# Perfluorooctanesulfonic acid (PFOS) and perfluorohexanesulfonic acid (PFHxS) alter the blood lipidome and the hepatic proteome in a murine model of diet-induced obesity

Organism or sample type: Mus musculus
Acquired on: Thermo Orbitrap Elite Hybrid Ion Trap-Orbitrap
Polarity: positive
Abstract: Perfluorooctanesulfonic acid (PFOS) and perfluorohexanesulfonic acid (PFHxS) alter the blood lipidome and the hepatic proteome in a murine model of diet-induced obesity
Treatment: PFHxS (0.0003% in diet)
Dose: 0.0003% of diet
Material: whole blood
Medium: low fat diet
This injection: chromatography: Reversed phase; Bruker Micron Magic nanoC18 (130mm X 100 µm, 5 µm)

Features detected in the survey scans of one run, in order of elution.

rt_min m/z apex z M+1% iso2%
36.85 538.350 3.3e3 - - -
36.85 496.339 2.5e3 - - -
36.85 471.097 2.4e3 - - -
36.85 647.389 2.1e3 - - -
36.85 766.529 1.9e3 - - -
36.85 634.450 1.8e3 - - -
36.85 444.301 1.5e3 - - -
36.90 417.282 1.1e4 - - -
36.90 361.052 1.0e4 - - -
36.90 789.618 7.6e3 1 28 -
36.90 546.079 2.9e3 - - -
36.90 365.284 2.8e3 - - -
36.90 595.380 2.6e3 - - -
36.90 441.068 2.1e3 - - -
36.90 678.477 2.0e3 - - -
36.94 703.573 9.3e3 - - -
36.94 685.434 7.6e3 - - -
36.94 397.042 6.0e3 - - -
36.94 395.063 2.9e3 - - -
36.94 812.615 2.3e3 - - -
36.94 578.521 2.3e3 - - -
36.94 494.316 1.8e3 - - -
36.94 756.550 1.7e3 - - -
36.94 373.235 1.6e3 - - -
36.94 426.291 1.6e3 - - -
36.99 391.246 5.2e3 - - -
36.99 507.328 3.8e3 - - -
36.99 472.060 3.3e3 - - -
36.99 556.172 2.8e3 - - -
37.02 810.598 3.0e3 - - -
37.02 469.314 2.6e3 - - -
37.02 513.339 1.8e3 - - -
37.08 808.582 8.3e3 - - -
37.08 555.184 6.2e3 - - -
37.08 804.550 3.7e3 - - -
37.08 784.574 3.7e3 - - -
37.08 723.492 2.9e3 - - -
37.08 506.086 1.7e3 - - -
37.08 385.179 1.7e3 - - -
37.13 473.076 3.9e3 - - -
37.13 547.058 3.8e3 1 33 -
37.13 365.136 1.4e3 - - -
37.13 744.588 1.3e3 - - -
37.13 530.139 1.3e3 - - -
37.15 427.118 1.3e4 - - -
37.15 457.099 6.0e3 1 26 -
37.15 371.018 5.8e3 - - -
37.15 409.108 3.8e3 - - -
37.15 407.117 1.7e3 - - -
37.15 448.117 1.4e3 - - -
37.23 814.631 2.2e3 - - -
37.23 549.073 1.6e3 - - -
37.23 537.149 1.6e3 - - -
37.23 359.218 1.5e3 - - -
37.23 367.321 1.4e3 - - -
37.30 545.079 8.6e3 - - -
37.30 392.293 5.6e3 - - -
37.30 603.533 3.3e3 - - -
37.30 753.612 3.3e3 - - -
37.30 469.081 2.5e3 - - -
37.30 785.588 2.4e3 - - -
37.30 566.069 2.3e3 - - -
37.30 781.554 1.9e3 - - -
37.30 564.108 1.6e3 - - -
37.30 394.213 1.4e3 - - -
37.30 719.576 1.3e3 - - -
37.36 418.995 1.2e4 1 25 22
37.36 407.147 1.1e4 1 27 -
37.36 734.568 8.3e3 1 45 -
37.36 805.553 1.8e3 - - -
37.36 812.541 1.3e3 - - -
37.45 505.086 5.0e3 - - -
37.45 409.133 2.1e3 - - -
37.52 707.167 4.8e3 - - -
37.52 599.499 2.6e3 - - -
37.52 373.104 1.9e3 - - -
37.52 457.045 1.8e3 - - -
37.52 512.653 1.4e3 - - -
37.52 729.498 1.4e3 - - -
37.52 363.022 1.3e3 - - -
37.59 353.041 1.1e4 - - -
37.59 402.988 3.3e3 - - -
37.59 593.155 2.1e3 - - -
37.59 361.031 1.7e3 - - -
37.59 527.330 1.6e3 - - -
37.64 603.263 9.0e3 - - -
37.64 732.552 1.9e3 - - -
37.64 730.573 1.4e3 - - -
37.69 364.261 3.6e3 - - -
37.69 427.089 1.8e3 - - -
37.69 578.137 1.7e3 - - -
37.73 415.282 6.3e3 - - -
37.73 397.078 6.1e3 - - -
37.73 685.202 2.4e3 - - -
37.73 669.403 2.4e3 2 84 -
37.79 357.278 4.6e3 - - -
37.79 895.524 3.6e3 - - -
37.79 846.541 3.3e3 - - -
37.79 754.978 3.2e3 - - -
37.79 592.342 1.7e3 - - -
